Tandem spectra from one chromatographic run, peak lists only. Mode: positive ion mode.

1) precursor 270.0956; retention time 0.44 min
TOP [>50%]: 136.0627, 152.0576. HIGH [15-50%]: 135.0311. MID [4-15%]: 119.0379, 137.0478, 137.0640, 153.0432. LOW [<4%]: 72.9399, 84.0806, 98.9773, 110.0370, 111.0462, 121.0661, 127.0424, 128.0738, 136.0350, 138.0211, 138.0556, 140.0709, 144.0658, 150.0581, 154.0593, 164.0714, 167.0806, 169.0497, 170.0530, 187.0596, 270.0924.

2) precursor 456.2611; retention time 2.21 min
TOP [>50%]: 294.2076. HIGH [15-50%]: 295.2103, 456.2599. MID [4-15%]: 166.0884, 234.1498, 248.2015, 276.1964, 296.2189. LOW [<4%]: 120.0807, 130.0488, 163.0390, 206.1567, 221.1380, 232.0965, 267.0590, 278.0996, 289.0692, 292.1923, 365.0513.

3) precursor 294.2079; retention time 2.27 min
TOP [>50%]: 206.1175, 234.1496, 294.2073. HIGH [15-50%]: 190.1605, 248.2014, 276.1987. MID [4-15%]: 105.0697, 120.0848, 133.0930, 147.0425, 152.0401, 162.1345, 168.1043, 176.1451, 191.1674, 205.1009, 206.1542, 207.1196, 216.1342, 221.1440, 222.1440, 225.0088, 235.1529, 237.1119, 249.1984, 258.1847, 261.0261, 292.1794.

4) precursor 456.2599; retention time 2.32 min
TOP [>50%]: 294.2067. HIGH [15-50%]: 295.2105, 456.2583. MID [4-15%]: 234.1503. LOW [<4%]: 206.1146, 232.2079, 235.1556, 248.2025, 276.1954, 292.1889, 293.1945, 294.1568, 296.2145, 454.2451.

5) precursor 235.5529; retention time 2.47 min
TOP [>50%]: 163.0398. HIGH [15-50%]: 124.9904, 135.0444, 145.0285. MID [4-15%]: 89.0394, 96.9962, 98.9755, 107.0506, 117.0344, 141.0232, 143.0025, 152.9859, 161.0130, 164.0430, 167.0022, 179.0260, 185.0141, 189.0083, 203.0249, 213.0069, 231.0162. LOW [<4%]: 71.9549, 99.0107, 131.0004, 144.9767, 146.0315, 176.9834.

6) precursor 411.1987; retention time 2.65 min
TOP [>50%]: 411.1989. HIGH [15-50%]: 177.0544, 203.0532. MID [4-15%]: 127.0375, 145.0273, 147.0468, 163.0412, 231.1389, 251.1281, 353.1582, 409.1942. LOW [<4%]: 95.0623, 109.1019, 119.0535, 123.0803, 201.0368, 205.0830, 218.0628, 219.0662, 221.0634, 231.1007, 236.1074, 239.0797, 391.2119, 395.2243.

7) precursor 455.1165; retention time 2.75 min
TOP [>50%]: 455.1150. HIGH [15-50%]: 329.0838, 395.0969. MID [4-15%]: 127.0384, 149.0214, 269.0627, 311.0756, 330.0876, 353.0847, 393.1163, 453.1337. LOW [<4%]: 98.9759, 130.0890, 137.0594, 147.0443, 151.0387, 163.0352, 177.0560, 185.0395, 200.1057, 229.0311, 233.0182, 267.0864, 267.1176, 275.0783, 287.0865, 396.0988, 453.2041.

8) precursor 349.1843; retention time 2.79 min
TOP [>50%]: 349.1824. MID [4-15%]: 109.0669, 123.0450, 131.0033, 136.0618, 148.0772, 149.0161, 170.0515, 208.0691, 211.0598, 230.1165, 237.0351, 258.1150, 273.1191, 283.1129, 285.1246, 287.1014, 295.1223, 331.1289. LOW [<4%]: 144.0811, 211.0898, 259.1112.

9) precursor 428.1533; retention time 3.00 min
TOP [>50%]: 401.1419, 428.1517. HIGH [15-50%]: 329.0853. MID [4-15%]: 267.0861, 330.0900, 339.1418, 356.0948, 366.1525, 402.1474. LOW [<4%]: 127.0379, 147.0455, 177.0569, 184.0707, 185.0423, 209.0842, 228.0619, 284.1154, 285.1055, 294.0974, 311.0763, 340.1448, 367.1543, 368.1313, 383.1339, 403.1462, 410.1248, 425.1984, 426.1893.

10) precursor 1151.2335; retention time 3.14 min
TOP [>50%]: 271.0603, 353.0878. HIGH [15-50%]: 177.0547, 260.0683, 272.0641, 335.0775, 447.0933, 623.1230, 799.1658, 1151.2416. MID [4-15%]: 261.0737, 354.0915, 448.0997, 624.1232, 800.1677, 975.2089. LOW [<4%]: 178.0593, 205.0523, 273.0767, 289.0683, 291.0875, 299.0514, 317.0633, 355.0928, 449.1040, 625.1247, 801.1719, 976.2103.

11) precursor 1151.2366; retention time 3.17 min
TOP [>50%]: 271.0616, 353.0875. HIGH [15-50%]: 177.0567, 260.0692, 447.0909, 623.1208, 799.1670, 1151.2361. MID [4-15%]: 261.0734, 272.0650, 273.0699, 335.0780, 354.0900, 448.0969, 449.1036, 479.0786, 581.1509, 624.1287, 800.1757, 975.1887. LOW [<4%]: 141.0174, 189.0528, 205.0517, 289.0738, 355.1011, 625.1281, 801.1710, 976.2343.

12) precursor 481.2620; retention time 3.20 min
TOP [>50%]: 323.0564, 481.2600. HIGH [15-50%]: 130.0507, 319.0454, 343.0801, 467.0953. MID [4-15%]: 85.0301, 137.0595, 145.0289, 161.0600, 177.0578, 192.0495, 253.1430, 269.1059, 313.0909, 317.0647, 321.0757, 324.0623, 335.0549, 344.0838, 367.0837, 381.0580, 393.1139, 395.0742, 417.0488, 429.0470, 435.0713, 479.2717.

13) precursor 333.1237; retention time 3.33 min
TOP [>50%]: 317.0931, 333.1233. HIGH [15-50%]: 318.0978. MID [4-15%]: 197.0720, 289.0975, 303.0759. LOW [<4%]: 107.0869, 122.0399, 136.0639, 137.0597, 137.0961, 145.0278, 149.0597, 153.0681, 154.0245, 161.0600, 169.0811, 177.0536, 219.0180, 231.0957, 259.0847, 273.1027, 275.0833, 287.0807, 288.0923, 290.0998, 304.0831, 319.0972.

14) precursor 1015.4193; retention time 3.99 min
TOP [>50%]: 1015.4160. HIGH [15-50%]: 868.3505, 869.3557, 987.4252, 988.4256. MID [4-15%]: 177.0555, 209.0927, 291.1210, 353.0667, 505.2128, 741.2943, 807.3203, 822.3475, 823.3448, 824.3560, 840.3568, 841.3701, 851.3275, 870.3466, 888.3719, 889.3596, 916.3565, 943.4222, 969.4119, 970.3962, 971.4120, 989.4279, 997.4099.

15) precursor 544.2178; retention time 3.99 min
TOP [>50%]: 137.0602, 271.0996, 274.1274, 544.2126. HIGH [15-50%]: 70.0656, 127.0374, 128.0704, 130.0847, 161.0593, 177.0544, 203.0519, 256.1201, 301.0707, 363.2484, 365.2635, 498.3344, 541.3016, 542.2646. MID [4-15%]: 111.0803, 185.1004, 209.0831, 255.0706, 257.0791, 275.1324, 277.0553, 295.1580, 339.1765, 371.1518.

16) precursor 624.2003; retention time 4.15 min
TOP [>50%]: 315.0873, 622.0292. HIGH [15-50%]: 316.0904. MID [4-15%]: 300.0638, 540.0070. LOW [<4%]: 317.0927, 393.9691, 415.9756, 455.9874, 475.9934, 477.1422, 477.9922, 558.0175.

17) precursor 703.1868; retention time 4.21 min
TOP [>50%]: 331.0826. HIGH [15-50%]: 329.0653, 332.0836. MID [4-15%]: 137.0605, 161.0586, 162.0659, 163.0724, 177.0549, 179.0704, 207.0647, 269.0803, 315.0575, 330.0714, 459.1122, 479.1313, 509.1449, 527.3217, 529.3403. LOW [<4%]: 147.0441, 197.0776, 271.0563, 301.0697, 351.2134, 373.0967, 460.1035, 510.1384, 527.1587, 701.3484.

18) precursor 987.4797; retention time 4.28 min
TOP [>50%]: 467.3159, 485.3270. HIGH [15-50%]: 141.0173, 147.0660, 427.2819, 449.3063, 455.3169, 468.3199, 483.3120, 486.3293. MID [4-15%]: 85.0304, 129.0534, 149.1330, 159.0303, 175.1483, 189.1639, 207.1753, 215.1801, 233.1905, 291.1591, 409.2765, 428.2855, 439.3240, 450.3094, 469.3253, 484.3125, 501.3148, 643.3472.

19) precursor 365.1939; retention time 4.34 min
TOP [>50%]: 365.1935. LOW [<4%]: 123.0472, 137.0607, 140.0690, 161.0955, 192.0759, 209.0610, 307.1051, 344.2211, 345.2226, 363.1704, 363.2169.

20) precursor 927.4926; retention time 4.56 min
TOP [>50%]: 437.3423, 455.3503. HIGH [15-50%]: 438.3431, 456.3518. MID [4-15%]: 111.0440, 129.0555, 141.0186, 147.0670, 159.0278, 189.1679, 201.1638, 203.1785, 207.1740, 219.1761, 225.0784, 243.0869, 247.1678, 249.1836, 261.1861, 275.2028, 379.3005, 397.3079, 419.3311, 425.3431, 439.3522, 457.3538, 473.3637, 613.3776.

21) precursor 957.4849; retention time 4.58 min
TOP [>50%]: 437.3415, 455.3517, 457.3311. HIGH [15-50%]: 141.0187, 147.0659, 438.3441, 439.3211, 456.3558, 458.3350. MID [4-15%]: 129.0554, 159.0295, 203.1798, 205.1599, 225.0763, 235.1699, 247.1685, 261.1857, 279.1087, 305.0871, 393.3146, 395.3304, 411.3245, 419.3295, 421.3091, 425.3419, 440.3230, 473.3619, 613.3727.

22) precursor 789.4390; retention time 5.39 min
TOP [>50%]: 789.4394. HIGH [15-50%]: 331.0645. MID [4-15%]: 313.0534, 332.0688, 481.3678. LOW [<4%]: 109.1014, 175.1483, 177.1626, 215.1807, 239.0544, 269.0598, 314.0587, 333.0696, 349.0789, 365.0462, 403.2129, 403.7058, 423.3632, 424.3673, 482.3690, 500.3780, 557.2468, 557.7451, 632.3925, 632.8946, 633.3981, 786.4306, 787.4236.

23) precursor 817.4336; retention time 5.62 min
TOP [>50%]: 817.4343. HIGH [15-50%]: 361.0746. LOW [<4%]: 123.0458, 157.1051, 164.0846, 181.0870, 195.1033, 227.1241, 261.2298, 265.1033, 269.0635, 281.0695, 299.0691, 333.2036, 335.2193, 343.0662, 351.1773, 362.0779, 363.0771, 379.0842, 395.0405, 398.2387, 399.1899, 399.2458, 421.3459, 443.2296, 689.2992, 815.5073.

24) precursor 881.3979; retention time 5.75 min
TOP [>50%]: 437.1938, 467.1949. HIGH [15-50%]: 438.1986, 468.1981. MID [4-15%]: 469.1984. LOW [<4%]: 371.2081, 407.1799, 439.2035, 441.2120, 467.0953, 879.5031.

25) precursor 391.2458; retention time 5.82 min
TOP [>50%]: 391.2460. MID [4-15%]: 81.0724, 99.0450, 107.0855, 121.1021, 132.0660, 175.0264, 241.0806, 277.0908, 285.1007, 335.1855, 351.1873, 353.2005, 371.2138, 389.2196, 389.2649.

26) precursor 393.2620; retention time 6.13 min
TOP [>50%]: 333.1758, 393.2616. HIGH [15-50%]: 315.1621, 351.1835. MID [4-15%]: 110.9776, 157.1027, 179.0718, 190.0968, 203.0570, 209.0770, 237.1173, 307.1851, 333.1326, 334.1768, 335.1809.

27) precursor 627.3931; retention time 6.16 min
TOP [>50%]: 333.1741, 351.1843. HIGH [15-50%]: 315.1630, 334.1775. MID [4-15%]: 316.1677, 352.1894. LOW [<4%]: 317.2076, 335.1815, 335.2146, 337.1620, 339.1948, 353.1906, 369.1932, 624.0339, 625.3224.

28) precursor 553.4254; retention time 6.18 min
TOP [>50%]: 553.4244. HIGH [15-50%]: 145.1019, 159.1176, 171.1178. MID [4-15%]: 109.1022, 119.0871, 131.0867, 133.1023, 143.0853, 147.1167, 149.1319, 157.1025, 161.1329, 169.1028, 173.1318, 183.1163, 185.1338, 199.1482, 213.1639, 303.2308, 327.2314, 331.2643, 341.2474, 355.2655, 369.2780, 383.2939, 517.4047, 535.4163.

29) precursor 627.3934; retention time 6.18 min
TOP [>50%]: 333.1750, 351.1848. HIGH [15-50%]: 315.1646, 334.1776, 352.1887. MID [4-15%]: 316.1687, 317.2082. LOW [<4%]: 137.0586, 197.0777, 331.1421, 331.1821, 335.1787, 335.2181, 337.1638, 339.1928, 353.1901, 355.1776, 369.1918, 370.1994, 624.0322, 625.3217.

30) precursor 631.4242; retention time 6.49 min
TOP [>50%]: 335.1890, 353.2010. HIGH [15-50%]: 317.1803, 336.1929, 354.2043. MID [4-15%]: 318.1820, 371.2091. LOW [<4%]: 123.0425, 137.0592, 209.0773, 223.0960, 237.1099, 251.1217, 295.1598, 311.1455, 317.1324, 333.1681, 337.1707, 337.1926, 337.2334, 339.1406, 341.1618, 341.2009, 351.1698, 355.1945, 595.4106, 596.4036, 629.3484.

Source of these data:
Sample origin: Ceratotherium simum simum
Acquired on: maXis
Study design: Untargeted metabolomics of fecal extracts from southern white rhinoceros sampled as numbered animals and wells.
Material: feces
Extract: methanol
Method: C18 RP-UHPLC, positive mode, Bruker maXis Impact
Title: SD Zoo - TheWilds - Maxis
